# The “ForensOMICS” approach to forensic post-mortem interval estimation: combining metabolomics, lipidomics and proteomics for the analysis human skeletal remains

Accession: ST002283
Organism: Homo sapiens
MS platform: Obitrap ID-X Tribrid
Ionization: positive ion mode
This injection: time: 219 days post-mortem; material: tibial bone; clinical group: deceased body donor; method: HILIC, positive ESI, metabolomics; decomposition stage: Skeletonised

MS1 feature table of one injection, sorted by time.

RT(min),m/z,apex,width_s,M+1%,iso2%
3.50,324.116,8.8e4,5,-,-
3.50,228.170,5.8e4,5,-,-
3.50,445.789,5.6e4,5,-,-
3.50,199.107,5.3e4,8,-,-
3.50,666.129,5.3e4,16,-,-
3.50,122.071,5.2e4,3,-,-
3.50,155.117,4.2e4,3,-,-
3.50,543.338,3.9e4,3,-,-
3.52,600.430,3.7e4,2,-,-
3.53,153.102,8.4e4,8,-,-
3.54,173.462,2.4e5,3,-,-
3.54,242.117,1.7e5,4,21,-
3.54,191.117,1.1e5,6,-,-
3.54,181.133,9.2e4,6,-,-
3.54,157.133,7.8e4,4,-,-
3.54,309.226,7.2e4,8,-,-
3.54,256.128,6.7e4,6,-,-
3.54,569.067,5.9e4,29,-,-
3.54,331.001,4.7e4,3,-,-
3.54,295.137,4.5e4,5,-,-
3.54,297.159,4.4e4,4,-,-
3.54,584.472,4.2e4,23,-,-
3.54,223.117,3.9e4,7,-,-
3.54,564.069,3.9e4,6,-,-
3.56,837.088,4.7e4,7,-,-
3.56,779.047,3.8e4,9,-,-
3.57,548.726,2.1e5,40,-,-
3.57,888.109,6.1e4,27,-,-
3.57,179.970,6.0e4,5,-,-
3.57,519.041,5.2e4,5,-,-
3.57,152.118,5.2e4,9,-,-
3.57,598.419,5.1e4,3,-,-
3.57,216.087,4.9e4,4,-,-
3.57,543.339,4.8e4,6,-,-
3.57,180.101,4.6e4,12,-,-
3.57,651.788,4.3e4,12,-,-
3.57,185.091,4.1e4,3,-,-
3.57,909.620,4.1e4,8,-,-
3.57,256.201,4.0e4,3,-,-
3.57,130.162,3.8e4,10,-,-
